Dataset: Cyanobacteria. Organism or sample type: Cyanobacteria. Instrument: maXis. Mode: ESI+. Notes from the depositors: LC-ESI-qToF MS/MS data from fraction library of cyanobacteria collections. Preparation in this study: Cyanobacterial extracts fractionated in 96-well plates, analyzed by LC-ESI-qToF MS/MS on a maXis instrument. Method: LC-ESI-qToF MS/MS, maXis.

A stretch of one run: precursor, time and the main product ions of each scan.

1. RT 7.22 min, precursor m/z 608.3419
Product m/z	intensity
608.342	1.000
606.308	0.069
606.271	0.060
583.336	0.066
571.904	0.059
564.272	0.062
550.019	0.054
494.230	0.114
493.326	0.064
493.222	0.371
492.221	0.725
428.895	0.066
421.250	0.054
406.184	0.109
392.162	0.089
384.206	0.054
355.280	0.109
355.178	0.057
353.177	0.086
352.171	0.301
350.154	0.075
343.192	0.060
331.187	0.057
309.135	0.155
308.146	0.087
278.101	0.073
256.120	0.065
255.121	0.195
250.113	0.060
227.066	0.070
209.083	0.060
201.763	0.059
182.053	0.064
176.073	0.064
167.104	0.053
135.097	0.055

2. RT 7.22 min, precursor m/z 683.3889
Product m/z	intensity
683.388	1.000
583.221	0.074
571.324	0.074
569.262	0.155
568.271	0.384
567.268	0.928
551.303	0.074
545.835	0.094
521.266	0.099
483.290	0.073
472.275	0.069
443.212	0.079
440.292	0.081
428.217	0.100
427.217	0.216
424.204	0.082
414.837	0.081
393.182	0.076
392.169	0.255
390.258	0.119
389.271	0.094
384.178	0.208
378.234	0.077
369.169	0.073
367.183	0.077
362.159	0.079
355.279	0.155
351.165	0.077
330.172	0.194
322.051	0.089
284.124	0.114
278.097	0.143
210.051	0.074
204.114	0.082
194.075	0.073
162.084	0.069

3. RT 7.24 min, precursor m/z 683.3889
Product m/z	intensity
683.389	1.000
681.346	0.017
679.366	0.017
666.390	0.019
665.382	0.023
641.941	0.014
569.273	0.046
568.273	0.152
567.265	0.551
522.277	0.021
490.267	0.020
483.243	0.021
428.214	0.021
427.220	0.065
425.201	0.023
392.164	0.034
391.268	0.042
390.262	0.020
384.180	0.039
380.315	0.018
355.280	0.051
345.156	0.025
331.166	0.033
330.165	0.082
327.190	0.015
317.208	0.019
308.141	0.014
284.910	0.015
284.122	0.020
278.098	0.018
272.087	0.015
244.922	0.014
220.132	0.014
213.108	0.016
194.079	0.021
155.064	0.015

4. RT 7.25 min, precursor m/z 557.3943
Product m/z	intensity
557.391	1.000
555.337	0.052
539.385	0.104
523.297	0.076
520.814	0.064
518.849	0.079
514.425	0.056
513.838	0.066
511.931	0.060
495.290	0.069
491.100	0.079
477.174	0.058
462.361	0.061
461.337	0.113
460.382	0.098
460.338	0.217
450.836	0.072
378.245	0.081
376.318	0.067
369.226	0.081
357.263	0.073
355.092	0.061
351.220	0.073
344.169	0.082
342.186	0.084
333.185	0.069
317.197	0.060
288.914	0.055
286.882	0.055
240.871	0.053
238.111	0.056
237.071	0.058
178.010	0.070
138.149	0.084

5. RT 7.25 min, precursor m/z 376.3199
Product m/z	intensity
376.317	1.000
374.319	0.108
373.268	0.116
359.184	0.103
342.127	0.075
332.913	0.090
331.161	0.118
322.186	0.101
311.835	0.118
303.184	0.075
262.177	0.176
247.069	0.125
246.066	0.105
223.127	0.105
220.933	0.090
218.087	0.086
217.189	0.095
217.162	0.099
195.125	0.114
179.143	0.080
160.969	0.088
116.109	0.095

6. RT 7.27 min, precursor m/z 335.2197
Product m/z	intensity
335.218	1.000
333.301	0.082
333.010	0.054
320.307	0.052
319.301	0.100
313.665	0.091
313.225	0.079
301.284	0.064
296.093	0.072
275.197	0.136
269.128	0.144
260.277	0.054
260.120	0.097
256.123	0.054
254.253	0.064
238.043	0.055
236.128	0.057
224.208	0.078
221.223	0.054
216.084	0.058
208.168	0.070
208.030	0.093
205.124	0.090
203.187	0.069
197.011	0.058
177.164	0.052
165.136	0.069
151.119	0.058
151.098	0.081
137.988	0.055
137.131	0.073
128.109	0.061
126.022	0.064
119.085	0.076
113.130	0.063
93.070	0.082

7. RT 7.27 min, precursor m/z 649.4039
Product m/z	intensity
649.404	1.000
631.370	0.081
624.293	0.107
618.800	0.107
604.027	0.093
596.799	0.108
577.524	0.087
535.294	0.087
534.284	0.213
533.281	0.899
531.266	0.091
517.240	0.085
490.266	0.093
454.796	0.097
453.099	0.081
449.261	0.089
447.212	0.103
443.211	0.081
440.838	0.081
393.234	0.276
392.260	0.110
392.166	0.211
391.246	0.114
376.219	0.107
364.162	0.089
356.281	0.101
351.249	0.099
350.208	0.142
339.151	0.089
335.232	0.110
307.147	0.081
296.179	0.162
279.111	0.107
278.110	0.107
226.946	0.085
135.086	0.097

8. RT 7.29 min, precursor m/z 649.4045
Product m/z	intensity
649.403	0.980
647.367	0.092
608.408	0.113
564.299	0.086
546.541	0.092
535.300	0.081
534.283	0.673
534.216	0.101
533.283	1.000
423.171	0.075
419.275	0.102
394.234	0.090
393.238	0.117
392.168	0.370
377.931	0.077
376.208	0.077
372.234	0.081
365.233	0.093
364.172	0.086
355.290	0.081
351.146	0.086
350.189	0.153
337.232	0.090
336.222	0.118
335.216	0.077
335.157	0.077
320.238	0.095
319.156	0.081
296.186	0.163
290.137	0.077
278.094	0.122
222.073	0.084
219.138	0.083
198.040	0.079
195.074	0.086
187.148	0.084

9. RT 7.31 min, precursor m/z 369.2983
Product m/z	intensity
369.297	0.203
367.282	0.042
358.740	0.030
351.275	0.225
350.269	1.000
208.174	0.022
207.180	0.036
179.177	0.023
144.100	0.050
143.089	0.036
142.086	0.135
109.101	0.020

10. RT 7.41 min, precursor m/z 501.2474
Product m/z	intensity
501.244	0.756
498.333	0.053
443.226	0.088
442.227	0.247
442.030	0.053
441.226	0.948
414.230	0.148
413.226	0.317
392.264	0.060
390.260	0.082
382.207	0.095
381.464	0.060
381.203	1.000
375.841	0.055
368.867	0.055
363.185	0.063
357.161	0.060
353.212	0.092
339.188	0.093
322.190	0.134
321.180	0.356
304.266	0.063
294.933	0.056
285.158	0.055
264.148	0.056
256.110	0.054
226.952	0.079
224.112	0.060
215.152	0.069
213.122	0.063
211.157	0.056
172.072	0.053
163.112	0.054
162.132	0.057
135.081	0.055
123.079	0.052

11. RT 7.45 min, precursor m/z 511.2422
Product m/z	intensity
511.241	1.000
509.377	0.048
509.278	0.045
484.340	0.045
457.181	0.048
452.177	0.038
431.275	0.042
430.161	0.048
426.170	0.039
425.197	0.039
416.841	0.039
403.196	0.051
343.214	0.041
337.147	0.038
336.140	0.345
330.173	0.041
315.190	0.039
312.873	0.045
304.912	0.043
300.152	0.044
295.166	0.039
290.144	0.051
283.189	0.044
264.100	0.042
256.859	0.052
252.119	0.043
237.301	0.051
233.113	0.042
222.074	0.227
218.126	0.046
181.160	0.061
133.083	0.072
129.089	0.053
129.055	0.052

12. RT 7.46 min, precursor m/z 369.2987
Product m/z	intensity
369.298	1.000
367.281	0.011
354.375	0.009
352.273	0.012
352.097	0.006
351.273	0.045
350.679	0.009
350.269	0.143
349.257	0.010
335.715	0.009
335.288	0.007
312.669	0.009
311.266	0.007
305.680	0.007
301.142	0.007
280.726	0.008
277.235	0.009
276.239	0.013
273.181	0.007
272.080	0.009
261.155	0.009
241.928	0.007
226.958	0.007
223.107	0.008
219.123	0.006
214.143	0.008
200.031	0.010
179.178	0.007
155.111	0.008
144.097	0.007
142.086	0.026
140.070	0.009
114.053	0.009
98.095	0.010

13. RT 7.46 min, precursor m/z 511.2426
Product m/z	intensity
511.239	1.000
509.307	0.061
492.348	0.032
469.911	0.029
466.156	0.033
465.241	0.033
455.195	0.029
435.178	0.031
430.862	0.029
427.209	0.066
424.138	0.043
422.238	0.029
412.682	0.036
406.680	0.039
406.174	0.029
385.174	0.033
375.208	0.036
373.914	0.031
354.169	0.038
338.150	0.029
336.211	0.045
336.141	0.195
331.175	0.031
322.200	0.029
283.172	0.027
273.223	0.036
253.122	0.040
252.119	0.032
234.117	0.028
228.063	0.039
223.083	0.030
222.072	0.202
222.008	0.029
178.050	0.032
141.051	0.028
138.051	0.071

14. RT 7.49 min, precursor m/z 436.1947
Product m/z	intensity
436.194	1.000
434.289	0.093
420.288	0.044
408.156	0.045
405.323	0.047
404.322	0.167
403.032	0.063
399.245	0.062
392.279	0.067
392.205	0.051
390.284	0.055
383.219	0.045
374.230	0.046
372.293	0.067
369.303	0.052
344.841	0.045
339.837	0.044
320.164	0.056
302.245	0.051
293.271	0.050
281.881	0.049
278.181	0.062
277.086	0.055
276.196	0.044
264.109	0.072
243.062	0.070
222.071	0.083
199.106	0.047
186.922	0.062
166.123	0.106
149.097	0.049
145.098	0.045
128.059	0.072
125.081	0.064
123.079	0.045
121.105	0.046

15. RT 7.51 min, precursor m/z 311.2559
Product m/z	intensity
311.257	1.000
309.202	0.062
308.740	0.070
294.196	0.068
292.795	0.063
290.172	0.065
289.142	0.089
272.284	0.065
247.931	0.078
225.080	0.065
214.916	0.068
169.195	0.071

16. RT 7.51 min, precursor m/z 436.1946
Product m/z	intensity
436.194	1.000
434.290	0.183
418.860	0.060
417.265	0.051
407.259	0.051
404.318	0.051
400.277	0.053
392.281	0.069
387.848	0.057
374.271	0.042
373.254	0.053
372.305	0.047
360.340	0.061
352.172	0.038
350.256	0.070
347.149	0.061
345.120	0.053
342.013	0.054
337.150	0.083
333.171	0.053
332.311	0.095
325.162	0.063
311.253	0.056
252.910	0.057
230.160	0.054
222.075	0.063
220.065	0.064
205.076	0.051
192.932	0.064
166.123	0.059
154.082	0.053
154.008	0.060
150.128	0.056
142.086	0.079
138.052	0.054

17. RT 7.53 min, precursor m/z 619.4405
Product m/z	intensity
619.438	1.000
617.380	0.087
617.224	0.114
613.881	0.082
595.358	0.074
550.267	0.074
543.156	0.069
527.029	0.074
472.245	0.082
467.787	0.085
416.225	0.071
415.117	0.074
392.312	0.071
391.258	0.079
390.263	0.162
389.268	0.069
380.171	0.074
378.342	0.079
374.258	0.087
357.199	0.082
345.205	0.071
331.234	0.088
311.258	0.074
270.298	0.071
266.103	0.071
265.188	0.077
263.137	0.087
256.254	0.071
250.110	0.153
243.113	0.076
232.130	0.073
218.167	0.069
203.103	0.069
191.144	0.080
157.096	0.068
127.075	0.079

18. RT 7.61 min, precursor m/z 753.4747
Product m/z	intensity
753.476	1.000
749.804	0.084
712.421	0.091
697.367	0.093
666.733	0.097
660.775	0.087
660.718	0.108
647.327	0.095
628.372	0.106
627.379	0.165
626.372	0.283
591.100	0.106
584.200	0.104
530.331	0.100
514.036	0.100
513.296	0.087
512.250	0.087
492.843	0.095
486.229	0.093
469.289	0.087
467.360	0.084
467.175	0.123
438.205	0.091
394.170	0.095
390.262	0.154
388.243	0.175
370.293	0.084
369.302	0.093
362.218	0.093
361.223	0.173
336.141	0.093
297.080	0.097
252.119	0.102
246.063	0.119
216.919	0.093
181.082	0.149

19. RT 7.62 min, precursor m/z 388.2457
Product m/z	intensity
388.247	1.000
386.272	0.081
385.231	0.031
373.218	0.033
369.352	0.036
363.053	0.035
349.168	0.035
346.210	0.035
345.252	0.032
326.149	0.039
319.309	0.033
313.197	0.034
311.263	0.039
308.673	0.042
302.242	0.030
300.200	0.039
290.242	0.046
286.127	0.033
278.084	0.046
266.251	0.041
263.059	0.033
259.270	0.030
258.159	0.033
251.203	0.036
249.157	0.045
245.012	0.043
207.167	0.042
201.096	0.033
178.122	0.043
166.083	0.052
164.070	0.042
163.109	0.034
149.020	0.031
125.066	0.041
113.060	0.031
109.031	0.031

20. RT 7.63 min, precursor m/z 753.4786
Product m/z	intensity
753.477	1.000
751.505	0.050
751.315	0.046
725.513	0.055
700.319	0.045
689.062	0.049
681.019	0.043
676.917	0.058
653.352	0.045
636.667	0.045
628.385	0.063
627.384	0.195
626.377	0.342
544.732	0.045
532.359	0.056
529.320	0.051
516.123	0.046
429.277	0.052
389.249	0.078
388.244	0.191
374.318	0.045
355.286	0.049
353.155	0.043
350.273	0.043
349.205	0.051
346.714	0.043
311.255	0.049
289.158	0.076
288.152	0.054
246.119	0.046
236.113	0.043
235.114	0.049
234.104	0.049
226.952	0.045
182.023	0.049
156.984	0.052

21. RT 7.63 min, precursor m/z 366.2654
Product m/z	intensity
366.264	0.964
364.312	0.231
364.260	0.282
364.220	0.256
351.275	0.210
350.267	1.000
348.157	0.195
337.310	0.251
314.046	0.215
310.000	0.185
302.262	0.190
298.134	0.190
275.885	0.195
264.195	0.251
261.853	0.185
251.282	0.195
198.116	0.185
179.175	0.415
158.080	0.154
151.100	0.261
142.086	0.754
133.097	0.236
126.165	0.308
93.070	0.261

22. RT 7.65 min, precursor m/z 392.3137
Product m/z	intensity
392.311	1.000
390.261	0.395
389.249	0.128
388.244	0.127
379.733	0.053
376.111	0.039
375.307	0.040
375.247	0.045
374.302	0.084
367.728	0.038
361.136	0.037
355.226	0.056
351.384	0.039
340.883	0.040
336.233	0.037
329.305	0.042
307.677	0.051
298.956	0.061
290.209	0.097
279.214	0.036
278.211	0.037
264.200	0.041
263.189	0.041
262.181	0.063
251.170	0.054
250.176	0.120
249.200	0.065
231.212	0.042
222.183	0.094
221.177	0.123
220.169	0.063
180.061	0.036
178.121	0.089
166.080	0.075
150.089	0.036
109.100	0.036

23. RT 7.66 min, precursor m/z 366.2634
Product m/z	intensity
366.264	1.000
351.274	0.633
350.265	0.957
349.414	0.353
349.274	0.295
347.309	0.223
346.870	0.266
311.063	0.345
271.021	0.259
251.184	0.309
215.146	0.317
198.110	0.367
179.183	0.403
169.031	0.252
158.080	0.288
144.102	0.381
142.157	0.273
142.088	0.281
139.075	0.288
120.077	0.302
114.050	0.446
105.073	0.324

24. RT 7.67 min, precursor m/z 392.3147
Product m/z	intensity
392.314	1.000
390.259	0.088
376.306	0.017
375.305	0.063
374.302	0.220
291.213	0.023
290.206	0.051
279.219	0.010
278.206	0.013
276.197	0.016
264.191	0.014
251.179	0.025
250.179	0.167
249.208	0.020
240.190	0.010
239.182	0.011
238.178	0.026
237.166	0.013
236.161	0.077
223.186	0.017
222.179	0.099
221.175	0.461
220.166	0.070
206.151	0.018
193.142	0.012
192.136	0.025
179.126	0.019
178.120	0.052
177.126	0.015
176.116	0.014
166.083	0.014
164.104	0.028
150.088	0.039
136.073	0.011
124.038	0.019
108.043	0.011

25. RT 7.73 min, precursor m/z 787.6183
Product m/z	intensity
725.690	0.025
619.360	0.026
616.713	0.027
567.011	0.030
421.300	0.031
420.297	0.044
419.295	0.218
419.227	0.036
418.900	0.028
418.370	0.028
418.292	1.000
418.241	0.062
414.334	0.028
394.313	0.026
393.319	0.047
392.314	0.223
390.263	0.051
386.331	0.030
374.301	0.035
372.253	0.026
360.225	0.029
355.140	0.027
350.281	0.030
309.124	0.027
263.184	0.026
262.176	0.153
233.125	0.025
226.954	0.026
222.106	0.061
221.175	0.027
220.170	0.024
205.107	0.026
204.099	0.024
180.991	0.024
166.082	0.073
164.112	0.031

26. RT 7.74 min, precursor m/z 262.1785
Product m/z	intensity
262.177	1.000
260.194	0.037
260.168	0.027
260.133	0.032
256.276	0.033
250.157	0.045
241.149	0.027
237.144	0.034
236.942	0.029
228.132	0.029
219.211	0.031
219.138	0.044
210.131	0.027
200.924	0.033
195.110	0.032
190.880	0.033
185.095	0.039
180.986	0.027
169.923	0.031
166.058	0.047
162.934	0.036
126.047	0.029
109.102	0.032

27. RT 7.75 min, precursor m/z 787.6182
Product m/z	intensity
420.300	0.071
419.295	0.188
419.185	0.020
418.292	1.000
394.314	0.040
393.317	0.021
392.313	0.249
390.265	0.028
263.186	0.029
262.176	0.100
222.109	0.025
207.187	0.023
166.085	0.070

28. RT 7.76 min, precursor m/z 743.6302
Product m/z	intensity
741.385	0.051
708.401	0.046
703.172	0.043
646.143	0.046
628.368	0.045
475.232	0.049
451.073	0.057
430.924	0.053
408.283	0.045
407.146	0.043
393.318	0.045
392.375	0.048
392.313	0.200
390.296	0.054
390.262	0.045
376.313	0.202
375.345	0.047
375.302	0.356
375.169	0.046
374.302	1.000
370.304	0.044
370.133	0.053
357.285	0.045
337.323	0.042
319.302	0.077
313.274	0.042
301.201	0.046
296.861	0.047
264.177	0.043
262.176	0.095
250.185	0.043
209.143	0.045
197.173	0.042
190.075	0.049
161.083	0.055
147.080	0.063

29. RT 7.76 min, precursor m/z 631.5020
Product m/z	intensity
614.436	0.025
599.369	0.032
490.272	0.024
424.901	0.029
418.293	0.039
408.279	0.027
396.311	0.027
394.315	0.053
393.316	0.136
392.426	0.024
392.313	0.485
390.254	0.045
388.251	0.033
376.215	0.028
375.309	0.032
374.299	0.040
359.150	0.026
331.219	0.032
304.213	0.026
281.133	0.035
264.187	0.082
263.177	0.093
263.123	0.062
262.177	1.000
259.190	0.033
253.134	0.031
250.173	0.046
246.916	0.027
218.152	0.033
203.029	0.028
201.034	0.038
179.932	0.025
158.966	0.026
136.068	0.029
133.099	0.029
130.078	0.026

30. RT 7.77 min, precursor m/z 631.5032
Product m/z	intensity
629.363	0.025
518.333	0.036
490.267	0.066
460.955	0.038
434.859	0.041
418.884	0.043
394.322	0.044
393.320	0.196
393.232	0.026
392.313	0.419
391.307	0.064
390.270	0.047
381.850	0.047
375.309	0.039
374.298	0.040
362.940	0.044
337.340	0.039
329.201	0.037
313.176	0.038
291.193	0.046
263.182	0.174
263.129	0.078
262.178	1.000
252.123	0.046
233.159	0.048
226.946	0.045
220.940	0.032
220.162	0.045
164.064	0.040
158.098	0.039
